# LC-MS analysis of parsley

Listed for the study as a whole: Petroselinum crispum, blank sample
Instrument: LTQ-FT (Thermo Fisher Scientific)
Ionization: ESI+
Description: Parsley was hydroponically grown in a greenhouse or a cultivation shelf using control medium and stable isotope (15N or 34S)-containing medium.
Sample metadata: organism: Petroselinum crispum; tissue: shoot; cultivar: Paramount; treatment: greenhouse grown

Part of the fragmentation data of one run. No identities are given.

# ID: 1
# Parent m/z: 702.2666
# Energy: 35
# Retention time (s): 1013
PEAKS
310.337:2910
409.870:4668
506.822:6992
512.092:10000
516.487:5928
567.943:9150
570.415:5571
604.027:4075

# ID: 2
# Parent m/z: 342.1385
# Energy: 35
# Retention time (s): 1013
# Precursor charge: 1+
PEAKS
117.998:10000
252.103:490
306.954:753
314.252:1081
324.025:1700
325.085:590

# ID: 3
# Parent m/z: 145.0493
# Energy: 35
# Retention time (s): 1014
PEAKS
98.911:2482
126.909:10000

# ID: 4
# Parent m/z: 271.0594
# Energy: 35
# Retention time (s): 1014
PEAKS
118.929:1205
120.975:905
144.971:1693
153.051:10000
203.048:4533
225.193:2906
229.018:2692
230.017:1741
243.010:1483
253.096:2477

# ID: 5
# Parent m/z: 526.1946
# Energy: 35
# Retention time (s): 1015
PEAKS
244.046:6436
305.837:5786
319.134:2812
329.146:3303
333.049:4990
349.213:4829
391.843:4817
396.979:5581
411.056:9370
428.194:10000

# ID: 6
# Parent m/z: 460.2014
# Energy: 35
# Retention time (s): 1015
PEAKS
231.115:1169
279.881:2372
288.751:1444
297.961:10000
383.130:911
395.199:1274
397.388:1168
410.867:1166
415.086:4014
442.177:2355

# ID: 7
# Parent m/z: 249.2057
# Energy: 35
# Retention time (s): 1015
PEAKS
100.891:665
114.941:3555
116.930:1814
173.039:10000
174.935:1135
186.897:531
202.892:760
212.866:681
230.970:6279
232.028:3213

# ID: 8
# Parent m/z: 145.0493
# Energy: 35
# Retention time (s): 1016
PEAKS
98.954:2495
126.890:10000

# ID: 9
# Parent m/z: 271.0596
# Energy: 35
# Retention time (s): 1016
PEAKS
144.995:1020
152.896:10000
163.096:977
202.932:2150
225.149:1568
229.016:3385
230.057:1701
243.080:1216
252.201:1781
253.139:1753

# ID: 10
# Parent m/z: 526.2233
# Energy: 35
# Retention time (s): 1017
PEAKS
350.126:3340
355.002:10000
364.030:2659
365.176:6636
380.098:4812
392.098:7266
397.232:2489
428.088:6685
463.324:4871
508.102:3796

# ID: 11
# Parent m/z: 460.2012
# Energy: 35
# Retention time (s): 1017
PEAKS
145.014:3262
163.046:3235
231.041:2267
279.987:9111
288.790:4409
298.009:10000
324.704:9731
373.929:2445
415.149:5146
424.709:6138

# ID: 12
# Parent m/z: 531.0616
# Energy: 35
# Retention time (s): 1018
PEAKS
277.042:2350
306.972:2424
309.035:715
336.818:1245
351.059:595
369.093:1974
377.113:437
396.902:10000
413.065:526
414.147:620

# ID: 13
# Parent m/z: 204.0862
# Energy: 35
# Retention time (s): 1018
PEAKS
95.909:2114
114.003:7622
126.011:4546
138.013:2673
143.953:2128
144.957:5801
156.070:2583
168.022:10000
186.001:7217
187.008:2372

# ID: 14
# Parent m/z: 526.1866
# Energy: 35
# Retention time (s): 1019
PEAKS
314.137:1293
320.177:1500
346.159:3584
347.134:3911
351.906:2277
355.410:5610
363.872:6768
392.145:2114
397.254:2815
427.806:10000

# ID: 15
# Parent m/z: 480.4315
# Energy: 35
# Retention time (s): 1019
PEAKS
293.268:2308
318.190:2666
346.286:10000
363.305:3672
381.922:3486
383.161:2673
426.319:2065
434.075:3237
436.176:4756
462.022:8555

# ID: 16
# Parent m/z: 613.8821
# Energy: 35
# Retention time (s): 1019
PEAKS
480.071:4080
483.818:5879
485.200:4634
515.978:10000
594.823:3809
596.026:4312

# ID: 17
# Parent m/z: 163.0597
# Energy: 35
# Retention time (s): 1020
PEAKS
88.958:809
90.967:1073
105.008:847
106.976:3833
116.940:10000
121.001:1475
130.979:1235
134.870:2988
144.851:8286
146.057:1176

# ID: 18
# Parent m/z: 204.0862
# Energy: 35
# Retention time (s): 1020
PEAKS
59.905:4756
95.993:1848
113.926:6167
125.949:4897
137.954:1931
144.957:3889
156.005:2477
158.101:1846
168.034:10000
186.059:7720

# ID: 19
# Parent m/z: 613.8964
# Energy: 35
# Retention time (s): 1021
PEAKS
270.107:3518
358.295:3433
362.211:2266
381.305:3318
393.845:4707
462.183:10000
541.399:3503
595.245:6089
596.550:3467
597.249:3052

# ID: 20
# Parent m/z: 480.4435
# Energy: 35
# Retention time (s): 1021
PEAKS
289.294:3794
300.162:3960
301.364:5303
333.366:3408
346.107:6523
382.070:5146
392.175:3528
433.861:6123
436.069:9180
462.443:10000

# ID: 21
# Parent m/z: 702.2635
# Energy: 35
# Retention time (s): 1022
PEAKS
302.352:3215
305.836:3572
491.236:8687
495.351:6025
511.890:8110
518.035:2583
535.134:2822
536.265:10000

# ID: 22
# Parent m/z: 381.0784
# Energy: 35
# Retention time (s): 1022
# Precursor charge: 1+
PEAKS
201.000:3750
219.017:2756
233.086:410
251.123:2051
275.031:1478
291.003:4080
318.999:5830
337.129:715
344.809:1498
362.930:10000

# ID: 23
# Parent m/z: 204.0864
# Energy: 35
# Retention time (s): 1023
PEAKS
59.967:6182
95.924:1791
113.983:6782
126.049:4226
137.979:2345
143.999:2076
144.935:5918
156.070:2810
168.060:10000
185.987:7676

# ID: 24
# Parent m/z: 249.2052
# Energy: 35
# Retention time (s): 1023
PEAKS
100.916:553
114.902:2834
117.003:779
173.020:10000
174.960:804
203.061:524
230.881:3762
232.069:2244

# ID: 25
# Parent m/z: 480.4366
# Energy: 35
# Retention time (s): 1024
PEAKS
197.051:4673
199.121:4104
318.226:3176
319.217:2854
346.071:5542
346.829:2971
351.075:4375
383.410:4202
436.200:3513
462.061:10000

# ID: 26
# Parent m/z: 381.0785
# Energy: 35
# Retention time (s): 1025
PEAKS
200.987:3320
216.049:845
218.985:4338
251.074:2343
275.001:972
290.801:4578
319.077:7710
337.082:1499
345.060:1245
362.989:10000

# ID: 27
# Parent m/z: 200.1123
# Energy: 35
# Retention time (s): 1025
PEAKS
102.116:741
122.162:657
136.173:997
152.096:1027
154.033:2883
158.890:1056
163.998:2108
171.978:1117
182.022:10000
182.979:6460

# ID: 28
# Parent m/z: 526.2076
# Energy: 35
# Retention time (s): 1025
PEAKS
167.040:1614
291.054:2147
297.880:5962
352.107:3552
355.218:10000
392.284:6797
428.175:5498
432.954:3599
479.701:2161
508.599:9546

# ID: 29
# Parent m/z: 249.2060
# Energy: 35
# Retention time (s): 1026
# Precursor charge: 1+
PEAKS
101.018:815
114.939:3323
116.997:1642
172.881:10000
174.959:906
189.039:571
202.856:743
213.021:651
230.974:4343
231.871:2407

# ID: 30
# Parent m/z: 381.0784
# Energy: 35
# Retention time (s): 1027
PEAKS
200.884:4272
219.041:3665
233.831:609
251.082:1577
275.048:791
291.026:2629
319.034:6821
337.139:923
344.913:1912
362.970:10000

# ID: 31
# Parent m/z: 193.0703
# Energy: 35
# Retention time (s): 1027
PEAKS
128.937:572
146.962:10000
156.853:6123
164.900:956
174.936:2349

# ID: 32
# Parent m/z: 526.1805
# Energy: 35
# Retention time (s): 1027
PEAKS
315.945:2717
333.871:2356
337.731:2720
347.947:2595
363.259:10000
364.213:6099
384.356:2925
396.842:3386
428.119:5986
490.029:4705

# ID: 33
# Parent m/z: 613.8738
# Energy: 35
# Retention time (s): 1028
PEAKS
355.227:7700
393.000:6890
422.306:2727
484.091:10000
595.733:2161
597.418:3018

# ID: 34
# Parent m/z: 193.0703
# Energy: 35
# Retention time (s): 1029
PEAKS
128.999:579
146.922:10000
157.017:6030
175.026:2048

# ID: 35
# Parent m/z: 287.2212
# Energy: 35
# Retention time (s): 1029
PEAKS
124.014:4666
125.002:5015
203.121:4658
223.041:1158
225.048:4744
226.956:2057
241.046:1823
257.011:1339
268.244:1333
269.024:10000

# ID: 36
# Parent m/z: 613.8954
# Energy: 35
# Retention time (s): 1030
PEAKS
251.139:1832
355.967:2881
422.201:4583
484.214:10000
558.239:6406

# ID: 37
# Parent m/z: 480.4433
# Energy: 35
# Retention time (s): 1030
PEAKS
304.111:9102
317.811:10000
351.115:9858
382.053:9341
389.973:5166
433.699:3772
435.207:4106
436.100:6040
444.335:5898
463.417:3696

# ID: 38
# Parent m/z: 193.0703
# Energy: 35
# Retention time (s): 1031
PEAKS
128.915:635
146.844:10000
156.924:5669
174.884:2223

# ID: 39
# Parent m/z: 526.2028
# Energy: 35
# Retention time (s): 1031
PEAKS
236.841:1523
297.996:2366
359.837:1422
361.806:3789
392.048:9556
397.039:10000
428.085:2571
441.837:1525
484.778:1523
507.820:4915

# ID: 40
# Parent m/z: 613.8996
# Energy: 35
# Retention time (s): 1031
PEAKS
197.217:2231
270.201:4141
358.389:1772
452.109:1780
480.106:1355
481.312:3352
484.115:5366
580.900:1649
595.930:10000
597.491:2861

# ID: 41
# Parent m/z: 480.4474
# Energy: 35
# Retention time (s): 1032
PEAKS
286.089:2727
288.889:2104
318.056:5542
331.944:4985
346.111:3230
351.094:5190
382.153:4036
434.004:5176
458.155:4529
462.114:10000

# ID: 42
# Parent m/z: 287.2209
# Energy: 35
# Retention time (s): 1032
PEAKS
123.958:7632
125.029:6396
191.101:2410
203.123:5312
206.226:4846
206.960:1484
225.039:4529
227.133:2009
241.109:3252
269.152:10000

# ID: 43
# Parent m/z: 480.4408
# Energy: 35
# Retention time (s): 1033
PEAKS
272.316:2507
303.049:1576
333.142:2703
346.092:4868
346.944:1998
350.935:10000
361.307:2128
366.664:1720
373.223:2600
462.312:3801

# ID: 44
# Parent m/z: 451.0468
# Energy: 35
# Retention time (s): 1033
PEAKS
279.069:1344
298.833:1647
317.136:3071
322.090:2620
335.105:1549
352.674:1327
376.109:2549
391.193:10000
405.137:3147
432.965:8794

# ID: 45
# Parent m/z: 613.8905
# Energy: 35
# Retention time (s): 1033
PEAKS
223.124:2225
348.090:2111
355.302:10000
423.241:3445
452.208:4497
483.834:5806
500.084:9243
532.942:7856
539.472:3157
597.286:3091

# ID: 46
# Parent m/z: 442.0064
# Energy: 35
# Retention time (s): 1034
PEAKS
261.959:1155
306.970:3813
308.143:7485
336.216:1316
339.938:836
368.938:2217
383.258:998
393.368:1061
424.187:10000
425.151:1014

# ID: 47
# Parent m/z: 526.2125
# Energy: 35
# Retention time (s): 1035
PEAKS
304.066:3210
344.829:4600
365.164:6191
374.297:3120
378.914:3738
394.862:4614
397.077:10000
428.027:8745
498.969:3167
507.929:3599

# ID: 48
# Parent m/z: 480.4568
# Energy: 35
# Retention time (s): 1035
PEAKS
289.032:1813
304.083:1792
305.268:1697
318.049:4709
351.182:10000
396.943:2343
433.982:2625
434.838:1715
462.088:4048
463.191:2250

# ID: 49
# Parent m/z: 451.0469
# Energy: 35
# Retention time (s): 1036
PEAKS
317.042:4604
318.816:911
321.698:1385
353.077:6367
358.987:1018
365.238:2058
370.124:897
378.966:1223
391.164:10000
432.993:9038

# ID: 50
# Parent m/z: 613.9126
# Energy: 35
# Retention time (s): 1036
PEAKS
357.243:10000
421.936:6143
434.053:4160
466.986:7808
479.802:4724
505.353:9243
552.016:5859
553.552:8555
595.274:8145
596.160:5283

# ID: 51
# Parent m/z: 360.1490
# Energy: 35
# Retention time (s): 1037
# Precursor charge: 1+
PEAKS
144.987:563
180.065:486
198.066:670
258.914:439
288.906:1362
306.729:1246
324.130:1376
324.929:10000
341.261:695
342.764:7881

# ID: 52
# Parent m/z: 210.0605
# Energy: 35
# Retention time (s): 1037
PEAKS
174.917:487
192.845:10000

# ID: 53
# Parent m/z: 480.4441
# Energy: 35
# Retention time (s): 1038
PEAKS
196.149:2050
277.071:1942
304.055:3225
306.908:1791
318.188:2126
351.741:2255
434.657:1572
435.900:4717
444.301:2333
462.096:10000

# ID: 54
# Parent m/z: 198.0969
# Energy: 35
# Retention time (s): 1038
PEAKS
68.997:4395
80.959:4644
83.072:10000
92.996:5728
95.004:4436
96.952:8696
106.999:5322
111.043:4390
120.991:5801
180.030:8296

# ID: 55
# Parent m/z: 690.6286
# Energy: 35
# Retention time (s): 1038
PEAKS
330.144:10000

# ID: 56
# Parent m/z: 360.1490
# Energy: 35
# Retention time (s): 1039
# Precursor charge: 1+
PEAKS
144.955:609
179.918:568
197.924:741
259.073:440
289.115:521
306.998:1098
324.169:1508
324.935:9355
341.360:818
342.811:10000

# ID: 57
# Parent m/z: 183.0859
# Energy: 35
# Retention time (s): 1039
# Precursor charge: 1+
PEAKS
68.953:403
128.989:1081
141.862:956
146.964:6055
164.952:10000

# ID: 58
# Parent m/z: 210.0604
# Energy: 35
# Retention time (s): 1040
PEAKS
174.975:529
192.881:10000

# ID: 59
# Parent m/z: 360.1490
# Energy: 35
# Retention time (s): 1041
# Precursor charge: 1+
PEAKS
126.995:577
162.871:431
180.016:583
276.803:623
288.846:1367
307.049:548
324.042:1586
324.928:10000
342.056:2209
342.832:6831

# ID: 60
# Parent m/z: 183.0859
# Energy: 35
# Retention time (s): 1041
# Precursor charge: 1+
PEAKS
129.019:1104
141.825:931
147.005:6401
164.944:10000

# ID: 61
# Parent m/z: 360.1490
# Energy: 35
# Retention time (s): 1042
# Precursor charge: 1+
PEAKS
199.222:903
270.893:817
273.243:646
289.740:1328
307.841:1189
317.158:1315
325.772:10000
338.043:548
343.133:6748
343.916:4966

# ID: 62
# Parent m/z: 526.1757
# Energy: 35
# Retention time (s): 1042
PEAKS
276.917:1243
317.992:2522
346.176:1116
363.992:1266
365.116:1694
397.043:5547
427.970:5068
461.296:2769
482.035:2737
507.911:10000

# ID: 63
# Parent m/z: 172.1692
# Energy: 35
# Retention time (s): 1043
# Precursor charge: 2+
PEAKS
79.857:470
82.012:590
89.058:506
99.859:727
110.020:1201
126.022:10000
131.148:606
144.044:683
153.943:6396
154.980:617

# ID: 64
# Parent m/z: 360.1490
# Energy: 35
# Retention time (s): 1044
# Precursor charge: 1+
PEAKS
123.085:594
211.043:641
271.043:1340
273.163:1315
289.855:1063
307.956:889
317.009:1493
325.738:10000
343.076:5132
343.948:5615

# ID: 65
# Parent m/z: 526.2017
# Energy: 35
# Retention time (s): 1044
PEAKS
321.037:1311
363.873:2939
374.753:1089
379.041:1249
396.949:10000
408.896:1763
410.035:1493
427.887:5562
481.558:1373
482.228:1150

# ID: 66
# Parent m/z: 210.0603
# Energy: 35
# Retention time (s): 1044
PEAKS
192.854:10000

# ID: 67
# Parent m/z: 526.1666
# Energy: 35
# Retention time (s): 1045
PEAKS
244.130:920
272.052:1340
346.100:3821
356.255:1572
384.296:920
396.998:10000
427.753:1014
479.878:1350
490.817:1232
507.983:956

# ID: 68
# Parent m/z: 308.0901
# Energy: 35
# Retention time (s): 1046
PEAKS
161.944:2375
179.012:10000
233.002:1432
290.075:1022

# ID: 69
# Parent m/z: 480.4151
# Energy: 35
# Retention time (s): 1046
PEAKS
244.150:1067
290.786:1511
318.072:2415
346.097:1945
351.106:10000
375.139:1833
376.131:3298
382.182:2708
457.348:1052
462.417:1991

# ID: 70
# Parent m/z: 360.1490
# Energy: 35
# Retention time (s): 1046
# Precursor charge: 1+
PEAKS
180.902:1109
198.981:645
271.038:868
290.103:1517
307.812:1064
317.122:1213
325.098:2651
325.978:8418
343.189:10000
344.040:7168

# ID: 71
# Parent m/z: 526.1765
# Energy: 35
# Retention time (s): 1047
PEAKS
227.988:5039
274.224:4197
346.078:4016
350.155:7607
392.119:5024
397.080:10000
422.012:4167
428.086:4836
448.198:4199
508.149:6396

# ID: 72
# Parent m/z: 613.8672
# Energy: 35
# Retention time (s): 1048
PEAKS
270.157:10000
271.856:8081
432.069:4941
438.077:5820
451.251:5176
465.205:7988
479.311:4067
484.515:4490
512.257:6631
596.010:6045

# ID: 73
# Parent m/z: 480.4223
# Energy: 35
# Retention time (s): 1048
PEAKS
197.031:1304
319.116:1569
346.003:1702
350.932:10000
375.784:2666
405.173:1283
445.205:1420
451.046:1699
461.998:3420
462.831:1505

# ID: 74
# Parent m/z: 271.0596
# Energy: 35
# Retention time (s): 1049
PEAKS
145.026:1085
152.907:10000
153.997:1005
203.064:3430
225.054:958
229.053:2778
229.941:3867
242.882:1524
252.261:1777
253.165:2567

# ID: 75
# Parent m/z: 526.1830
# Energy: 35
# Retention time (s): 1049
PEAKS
289.132:2175
316.354:2766
330.107:1774
334.054:2603
363.928:2778
397.242:10000
428.071:2625
433.318:2029
466.705:1720
477.652:2465

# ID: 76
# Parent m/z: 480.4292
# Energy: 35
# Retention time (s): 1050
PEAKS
303.133:973
305.031:1608
318.078:2010
345.982:927
347.692:993
351.131:10000
361.988:3225
375.939:1061
449.861:873
462.175:3315

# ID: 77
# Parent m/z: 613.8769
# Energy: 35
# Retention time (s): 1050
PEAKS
352.009:2607
450.702:3740
451.999:6387
482.484:3967
484.361:5513
497.128:4995
522.477:10000
567.767:2791
595.862:5181
597.290:4707

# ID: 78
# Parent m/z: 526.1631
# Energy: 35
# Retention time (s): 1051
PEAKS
257.053:2170
349.817:2505
354.092:2343
364.046:2959
391.671:2632
397.075:8687
427.936:10000
445.054:2861
481.264:2656
508.085:5703

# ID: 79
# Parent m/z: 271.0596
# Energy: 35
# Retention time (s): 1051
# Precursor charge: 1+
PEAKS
145.062:1438
153.014:10000
203.134:3522
211.148:1238
225.122:1939
229.112:3502
230.076:5800
242.946:1944
252.121:2016
253.186:4038

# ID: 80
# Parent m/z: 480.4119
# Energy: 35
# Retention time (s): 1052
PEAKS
304.122:1282
318.123:1125
345.990:1134
351.147:10000
376.071:1161
417.808:979
434.030:1135
435.229:767
461.723:905
462.385:1075

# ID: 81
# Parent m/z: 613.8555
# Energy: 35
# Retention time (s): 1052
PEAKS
231.101:10000
357.174:1545
358.244:2798
404.057:4626
419.872:3225
484.010:1674
538.331:2094
595.362:1672
596.537:5161
597.380:2515

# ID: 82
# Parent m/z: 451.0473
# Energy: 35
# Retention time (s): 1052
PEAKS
245.003:1385
289.234:1986
317.071:4658
332.880:1050
346.995:1646
352.990:2122
363.407:961
391.208:10000
407.132:2330
433.099:6973

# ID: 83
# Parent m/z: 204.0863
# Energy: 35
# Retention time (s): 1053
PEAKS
95.951:2299
113.965:6963
125.926:4697
137.993:2268
143.986:1941
145.052:7061
156.045:2859
167.913:10000
185.973:8916
186.981:2791

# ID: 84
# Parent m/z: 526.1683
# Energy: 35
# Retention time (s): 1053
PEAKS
256.003:1869
276.802:1532
344.000:1901
347.333:1174
363.971:7993
397.096:10000
427.975:1257
461.505:4329
481.547:2054
508.230:5254

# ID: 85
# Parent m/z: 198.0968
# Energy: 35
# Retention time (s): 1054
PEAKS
68.985:4348
80.983:4734
82.919:8848
92.953:3997
95.032:4292
96.923:9316
107.003:5376
111.085:3528
120.988:6455
180.033:10000

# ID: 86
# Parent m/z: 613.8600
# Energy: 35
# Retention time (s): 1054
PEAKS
268.978:5015
356.153:2043
360.910:1904
365.363:3782
400.246:3008
401.873:2380
437.791:2482
452.169:10000
481.112:2225
484.415:8726

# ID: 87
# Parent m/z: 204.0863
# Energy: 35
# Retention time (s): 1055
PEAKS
59.938:7715
113.899:8086
125.984:4968
138.003:2344
144.034:2827
145.040:5527
155.921:3567
168.015:10000
186.032:6753
186.961:2893

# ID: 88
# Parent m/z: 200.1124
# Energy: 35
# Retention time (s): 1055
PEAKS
126.085:630
143.933:638
152.044:1117
154.129:2605
157.943:862
163.954:862
170.008:585
171.987:1163
181.967:10000
182.925:7266

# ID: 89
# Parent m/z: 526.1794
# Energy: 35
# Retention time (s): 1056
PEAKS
307.214:1832
336.986:1790
346.236:2781
350.087:2173
363.856:4148
365.366:2433
391.843:1836
397.027:10000
428.125:2898
508.156:2720

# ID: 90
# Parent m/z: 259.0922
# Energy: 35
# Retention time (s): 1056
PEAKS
130.047:10000

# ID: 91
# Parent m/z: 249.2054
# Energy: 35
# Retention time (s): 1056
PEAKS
100.982:492
114.906:3496
116.956:1228
173.028:10000
174.897:847
202.971:707
230.982:3635
232.026:655

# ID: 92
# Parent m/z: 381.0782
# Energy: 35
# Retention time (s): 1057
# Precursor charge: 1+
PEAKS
201.017:3572
219.008:5059
251.142:2208
265.041:648
275.094:961
277.067:687
291.064:1377
319.147:4373
344.841:1054
363.005:10000

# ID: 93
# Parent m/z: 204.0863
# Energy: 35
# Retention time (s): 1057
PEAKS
59.943:6362
95.916:2366
113.982:6309
125.979:4790
143.880:2229
145.020:5713
156.053:2397
168.028:10000
186.086:6577
187.053:2188

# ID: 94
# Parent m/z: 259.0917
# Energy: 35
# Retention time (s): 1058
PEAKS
129.927:10000

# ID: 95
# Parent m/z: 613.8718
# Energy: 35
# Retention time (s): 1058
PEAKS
277.011:4031
355.125:2095
362.102:6733
417.488:3645
421.061:8418
429.774:1707
484.231:4922
485.137:10000
567.078:7388

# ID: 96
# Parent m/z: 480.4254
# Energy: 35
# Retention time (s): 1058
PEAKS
179.113:592
318.028:1444
333.151:601
345.920:1236
351.001:10000
376.161:1731
384.008:962
420.771:917
436.222:885
462.375:1356

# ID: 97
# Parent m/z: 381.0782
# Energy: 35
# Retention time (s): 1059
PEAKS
200.975:6191
218.987:6299
251.117:1600
252.236:1558
290.910:3950
319.019:5615
336.803:1305
345.025:2854
362.396:1552
363.034:10000

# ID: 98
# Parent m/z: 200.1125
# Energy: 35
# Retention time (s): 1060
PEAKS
126.066:854
140.021:513
152.068:666
154.063:1580
158.977:607
164.062:1296
170.086:495
172.065:1005
181.925:10000
183.019:2866

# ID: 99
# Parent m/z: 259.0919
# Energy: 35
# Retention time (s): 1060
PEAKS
129.914:10000

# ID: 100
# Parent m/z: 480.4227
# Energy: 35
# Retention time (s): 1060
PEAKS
318.081:2495
333.291:1802
345.740:1267
350.933:10000
352.330:1024
355.967:812
376.070:476
382.136:659
415.405:1049
462.228:1804
